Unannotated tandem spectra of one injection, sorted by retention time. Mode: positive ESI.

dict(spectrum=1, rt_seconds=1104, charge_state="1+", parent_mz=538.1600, mz=np.array([147.065, 149.045, 281.051, 282.051, 283.048, 299.061, 300.061, 301.058, 343.015, 417.034]), ab=np.array([32, 57, 92, 42, 100, 45, 21, 45, 22, 90]))

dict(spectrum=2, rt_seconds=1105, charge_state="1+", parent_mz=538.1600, mz=np.array([281.028, 281.976, 282.987, 504.988, 520.973]), ab=np.array([13, 6, 17, 40, 100]))

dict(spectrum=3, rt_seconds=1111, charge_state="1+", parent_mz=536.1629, mz=np.array([147.065, 149.045, 221.084, 223.063, 281.051, 299.061, 326.965, 341.017, 344.976, 415.036]), ab=np.array([19, 37, 13, 9, 100, 48, 13, 15, 11, 45]))

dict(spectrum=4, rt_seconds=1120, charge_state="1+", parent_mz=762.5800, mz=np.array([184.073, 185.077, 186.078, 187.081]), ab=np.array([100, 42, 45, 9]))

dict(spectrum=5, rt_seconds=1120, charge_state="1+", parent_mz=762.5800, mz=np.array([183.986, 185.006, 185.993, 186.969]), ab=np.array([100, 48, 45, 12]))

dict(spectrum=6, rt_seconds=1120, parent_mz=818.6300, mz=np.array([183.970, 759.447, 760.484, 780.494]), ab=np.array([100, 8, 54, 17]))

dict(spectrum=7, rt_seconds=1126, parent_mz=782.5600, mz=np.array([184.048, 598.518, 599.512, 721.555, 722.494, 723.474]), ab=np.array([60, 17, 6, 10, 100, 33]))

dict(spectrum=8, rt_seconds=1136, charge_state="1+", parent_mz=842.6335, mz=np.array([146.982, 184.073, 287.137, 321.359, 513.233, 637.525, 659.500, 681.386, 730.053, 783.487]), ab=np.array([29, 100, 6, 6, 5, 11, 82, 6, 5, 8]))

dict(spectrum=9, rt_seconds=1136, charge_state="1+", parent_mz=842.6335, mz=np.array([184.038, 659.580, 783.477, 784.584]), ab=np.array([5, 16, 94, 100]))

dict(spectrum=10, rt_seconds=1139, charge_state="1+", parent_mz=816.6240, mz=np.array([183.970, 506.298, 550.219, 675.273, 757.343, 758.464]), ab=np.array([100, 4, 13, 4, 6, 16]))

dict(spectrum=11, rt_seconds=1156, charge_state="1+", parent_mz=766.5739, mz=np.array([183.957, 526.221, 625.445]), ab=np.array([100, 10, 27]))

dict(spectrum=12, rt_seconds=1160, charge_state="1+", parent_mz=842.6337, mz=np.array([184.089, 783.587, 784.595]), ab=np.array([16, 20, 100]))

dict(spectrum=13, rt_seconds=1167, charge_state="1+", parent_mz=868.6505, mz=np.array([462.404, 528.298, 808.498, 809.620, 810.521, 851.366]), ab=np.array([4, 4, 20, 8, 100, 7]))

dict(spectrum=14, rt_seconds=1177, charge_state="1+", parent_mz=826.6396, mz=np.array([183.957, 462.362, 464.442, 546.356, 559.897, 629.548, 766.516, 767.440, 768.458, 794.652]), ab=np.array([30, 10, 17, 14, 9, 8, 9, 85, 100, 13]))

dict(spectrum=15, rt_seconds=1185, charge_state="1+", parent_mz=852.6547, mz=np.array([464.441, 490.293, 668.617, 669.611, 792.724, 793.672, 794.646, 795.366, 807.685, 834.470]), ab=np.array([21, 19, 7, 9, 18, 57, 100, 10, 7, 10]))

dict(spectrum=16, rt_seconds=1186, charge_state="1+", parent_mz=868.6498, mz=np.array([184.073, 233.828, 332.713, 490.364, 494.222, 499.178, 504.882, 554.255, 640.396, 816.540]), ab=np.array([100, 9, 7, 18, 7, 7, 7, 7, 7, 7]))

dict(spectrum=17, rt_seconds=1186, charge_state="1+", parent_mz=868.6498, mz=np.array([464.351, 490.436, 808.646, 809.506, 810.568, 818.599]), ab=np.array([5, 7, 4, 11, 100, 3]))

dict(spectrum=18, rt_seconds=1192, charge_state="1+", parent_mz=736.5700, mz=np.array([184.073, 185.077, 186.077]), ab=np.array([100, 25, 11]))

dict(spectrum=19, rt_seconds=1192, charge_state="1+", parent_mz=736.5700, mz=np.array([184.027, 185.014, 185.999]), ab=np.array([100, 30, 11]))

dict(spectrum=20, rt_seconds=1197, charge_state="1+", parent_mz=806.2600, mz=np.array([163.060, 184.073, 237.079, 238.079, 239.075, 311.097, 313.095]), ab=np.array([3, 15, 100, 26, 26, 6, 3]))

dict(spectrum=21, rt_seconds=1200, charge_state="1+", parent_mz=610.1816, mz=np.array([149.045, 221.084, 239.095, 266.999, 281.051, 285.009, 299.061, 355.069, 400.984, 415.036]), ab=np.array([13, 32, 8, 14, 23, 16, 11, 100, 16, 11]))

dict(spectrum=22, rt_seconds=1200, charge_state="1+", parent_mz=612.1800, mz=np.array([149.045, 221.084, 223.080, 281.051, 283.048, 285.009, 355.069, 356.070, 357.067, 402.982]), ab=np.array([18, 39, 15, 21, 15, 18, 63, 47, 100, 19]))

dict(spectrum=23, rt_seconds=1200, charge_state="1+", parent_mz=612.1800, mz=np.array([221.057, 281.047, 283.052, 355.065, 356.078, 357.052, 371.063, 373.136, 579.064, 594.944]), ab=np.array([6, 4, 4, 61, 47, 100, 4, 5, 8, 3]))

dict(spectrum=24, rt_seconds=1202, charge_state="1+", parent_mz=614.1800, mz=np.array([149.044, 221.084, 223.080, 268.995, 283.048, 287.006, 356.070, 357.067, 358.067, 359.064]), ab=np.array([27, 35, 40, 27, 31, 31, 30, 100, 50, 62]))

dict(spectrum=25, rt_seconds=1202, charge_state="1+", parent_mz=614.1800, mz=np.array([223.135, 283.052, 355.046, 356.087, 357.062, 358.059, 359.046, 373.058, 375.122, 581.084]), ab=np.array([4, 6, 20, 28, 100, 47, 67, 5, 4, 8]))

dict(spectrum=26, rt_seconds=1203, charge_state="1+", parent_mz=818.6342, mz=np.array([184.006, 759.499, 760.587]), ab=np.array([15, 11, 100]))

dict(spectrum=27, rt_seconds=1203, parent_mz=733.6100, mz=np.array([184.073, 185.077, 186.077]), ab=np.array([100, 26, 11]))

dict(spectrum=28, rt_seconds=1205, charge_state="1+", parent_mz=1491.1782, mz=np.array([731.469, 732.513, 745.543, 746.557, 760.453, 761.451, 774.573, 775.500, 943.493, 944.508]), ab=np.array([58, 47, 4, 4, 77, 73, 8, 10, 94, 100]))

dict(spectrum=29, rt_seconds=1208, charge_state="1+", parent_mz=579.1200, mz=np.array([221.143, 239.053, 282.996, 301.097, 355.078, 357.051, 415.133, 417.064, 489.007, 491.130]), ab=np.array([100, 29, 55, 20, 18, 91, 16, 57, 14, 32]))

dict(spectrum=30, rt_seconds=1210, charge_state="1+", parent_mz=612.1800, mz=np.array([149.045, 221.084, 223.080, 281.050, 283.048, 285.009, 355.069, 356.070, 357.067, 402.982]), ab=np.array([19, 36, 16, 21, 16, 16, 61, 38, 100, 24]))

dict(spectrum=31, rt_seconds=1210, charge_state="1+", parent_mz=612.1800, mz=np.array([221.108, 281.019, 283.111, 355.023, 356.041, 357.025, 371.031, 373.092, 579.002]), ab=np.array([5, 5, 4, 54, 36, 100, 3, 5, 7]))

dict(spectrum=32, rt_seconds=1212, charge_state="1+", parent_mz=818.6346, mz=np.array([184.104, 759.593, 760.533]), ab=np.array([24, 12, 100]))

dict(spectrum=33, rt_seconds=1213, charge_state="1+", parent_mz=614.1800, mz=np.array([149.045, 221.084, 223.080, 283.048, 287.006, 355.069, 356.070, 357.067, 358.068, 359.065]), ab=np.array([22, 31, 29, 27, 21, 22, 27, 100, 43, 67]))

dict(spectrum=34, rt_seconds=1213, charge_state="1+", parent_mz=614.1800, mz=np.array([283.050, 355.001, 356.028, 357.048, 358.011, 359.003, 373.120, 375.059, 581.100, 596.957]), ab=np.array([4, 16, 25, 100, 47, 64, 6, 4, 8, 7]))

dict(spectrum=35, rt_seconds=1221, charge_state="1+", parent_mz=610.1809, mz=np.array([149.045, 221.084, 239.095, 266.998, 281.051, 285.009, 299.061, 355.069, 400.984, 415.036]), ab=np.array([15, 36, 9, 18, 26, 21, 12, 100, 18, 10]))

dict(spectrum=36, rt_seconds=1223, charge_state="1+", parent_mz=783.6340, mz=np.array([183.974, 723.384, 724.406, 765.517]), ab=np.array([100, 13, 9, 12]))

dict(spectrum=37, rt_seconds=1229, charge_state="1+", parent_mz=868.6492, mz=np.array([502.379, 506.378, 584.396, 603.618, 808.545, 809.603, 810.559]), ab=np.array([15, 6, 8, 4, 22, 16, 100]))

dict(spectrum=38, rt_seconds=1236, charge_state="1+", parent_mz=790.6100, mz=np.array([183.995, 185.022, 186.021, 187.039]), ab=np.array([100, 41, 37, 11]))

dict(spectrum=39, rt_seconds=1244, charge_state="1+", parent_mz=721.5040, mz=np.array([183.984, 269.225, 280.277, 533.326, 537.505, 579.510, 580.553, 596.640, 597.547, 663.502]), ab=np.array([100, 11, 21, 8, 8, 19, 15, 12, 50, 15]))

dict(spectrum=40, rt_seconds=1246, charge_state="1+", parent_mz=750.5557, mz=np.array([146.982, 184.073, 185.076, 387.290, 495.266, 551.328, 604.545, 607.390, 626.519, 663.453]), ab=np.array([27, 58, 16, 12, 53, 100, 7, 65, 12, 17]))

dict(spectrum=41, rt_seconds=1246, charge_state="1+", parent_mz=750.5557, mz=np.array([183.980, 364.173, 390.166, 392.180, 607.243, 625.446, 626.439, 663.349]), ab=np.array([6, 6, 5, 4, 8, 17, 13, 100]))

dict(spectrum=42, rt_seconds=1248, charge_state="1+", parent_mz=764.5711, mz=np.array([102.127, 184.073, 361.273, 387.289]), ab=np.array([100, 11, 4, 13]))

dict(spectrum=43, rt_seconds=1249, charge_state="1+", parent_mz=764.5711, mz=np.array([184.030, 280.216, 361.257, 378.200, 387.246, 404.222, 623.542, 705.501, 721.437, 746.562]), ab=np.array([14, 4, 15, 100, 51, 62, 11, 4, 7, 20]))

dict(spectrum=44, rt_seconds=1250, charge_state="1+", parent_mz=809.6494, mz=np.array([183.955, 625.427, 626.452, 749.388, 750.368, 791.526]), ab=np.array([100, 16, 10, 81, 56, 14]))

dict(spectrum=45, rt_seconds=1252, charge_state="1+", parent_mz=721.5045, mz=np.array([184.073, 185.077, 186.077, 495.234]), ab=np.array([100, 28, 14, 3]))

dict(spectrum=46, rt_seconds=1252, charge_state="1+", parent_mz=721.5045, mz=np.array([183.941, 184.964, 186.009, 280.327, 480.838, 597.444]), ab=np.array([100, 27, 18, 6, 6, 5]))

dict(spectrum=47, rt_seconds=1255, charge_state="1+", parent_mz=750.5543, mz=np.array([146.981, 184.073, 185.077, 186.077, 361.272, 390.277, 495.263, 551.328, 603.537, 607.391]), ab=np.array([8, 100, 21, 7, 6, 5, 10, 17, 6, 12]))

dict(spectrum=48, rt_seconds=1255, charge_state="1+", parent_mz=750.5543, mz=np.array([184.007, 361.258, 364.227, 390.233, 607.274, 609.576, 626.519, 663.347, 707.461, 732.622]), ab=np.array([39, 11, 12, 44, 10, 9, 31, 100, 18, 10]))

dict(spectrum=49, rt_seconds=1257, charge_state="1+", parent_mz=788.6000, mz=np.array([183.958, 184.980, 185.961, 504.187]), ab=np.array([100, 21, 5, 3]))

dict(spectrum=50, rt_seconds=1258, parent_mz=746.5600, mz=np.array([184.034, 185.055, 603.510, 604.537, 605.526, 728.656]), ab=np.array([100, 15, 4, 8, 45, 6]))

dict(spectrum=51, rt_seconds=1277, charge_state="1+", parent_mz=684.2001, mz=np.array([149.045, 221.085, 225.043, 281.051, 341.018, 342.018, 355.070, 359.029, 400.985, 429.089]), ab=np.array([29, 48, 23, 21, 100, 23, 52, 49, 16, 26]))

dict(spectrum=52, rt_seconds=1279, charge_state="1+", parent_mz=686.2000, mz=np.array([149.045, 221.084, 341.017, 342.018, 343.015, 355.069, 357.067, 359.028, 361.025, 431.086]), ab=np.array([38, 64, 100, 56, 93, 54, 60, 49, 51, 47]))

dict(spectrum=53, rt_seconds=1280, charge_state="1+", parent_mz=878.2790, mz=np.array([237.097, 311.156, 607.075, 828.205, 829.143]), ab=np.array([28, 4, 8, 12, 100]))

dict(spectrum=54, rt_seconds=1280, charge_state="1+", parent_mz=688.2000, mz=np.array([342.996, 356.051, 357.034, 358.049, 359.037, 429.070, 430.071, 431.068, 432.054, 433.014]), ab=np.array([19, 8, 22, 10, 9, 19, 29, 100, 63, 87]))

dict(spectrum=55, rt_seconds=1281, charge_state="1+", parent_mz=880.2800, mz=np.array([163.060, 237.079, 238.079, 239.075, 311.097]), ab=np.array([5, 100, 25, 24, 6]))

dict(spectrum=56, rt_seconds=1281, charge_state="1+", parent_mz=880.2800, mz=np.array([237.092, 238.116, 239.191, 609.235, 830.450, 831.186]), ab=np.array([18, 7, 4, 4, 19, 100]))

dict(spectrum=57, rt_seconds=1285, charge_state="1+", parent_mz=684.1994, mz=np.array([149.045, 207.032, 221.084, 225.043, 281.051, 341.017, 355.069, 359.028, 400.984, 429.088]), ab=np.array([22, 12, 45, 20, 18, 100, 60, 52, 15, 38]))

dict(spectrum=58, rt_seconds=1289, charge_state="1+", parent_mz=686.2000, mz=np.array([149.045, 221.084, 341.017, 342.018, 343.015, 355.069, 357.067, 359.028, 361.026, 431.086]), ab=np.array([40, 65, 91, 53, 100, 59, 61, 49, 53, 51]))

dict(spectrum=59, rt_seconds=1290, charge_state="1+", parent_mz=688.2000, mz=np.array([149.044, 221.084, 223.080, 341.016, 342.017, 343.015, 344.015, 345.012, 357.067, 361.025]), ab=np.array([33, 37, 37, 28, 37, 100, 42, 36, 43, 51]))

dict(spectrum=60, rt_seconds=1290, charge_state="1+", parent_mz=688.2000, mz=np.array([343.043, 345.056, 357.044, 358.107, 359.122, 429.076, 430.089, 431.066, 432.081, 433.126]), ab=np.array([18, 8, 19, 8, 13, 15, 23, 100, 59, 68]))

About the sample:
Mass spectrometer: LTQ Velos ETD
Method: LC-MS/MS lipidomics, positive mode
Run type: pooled QC
Title: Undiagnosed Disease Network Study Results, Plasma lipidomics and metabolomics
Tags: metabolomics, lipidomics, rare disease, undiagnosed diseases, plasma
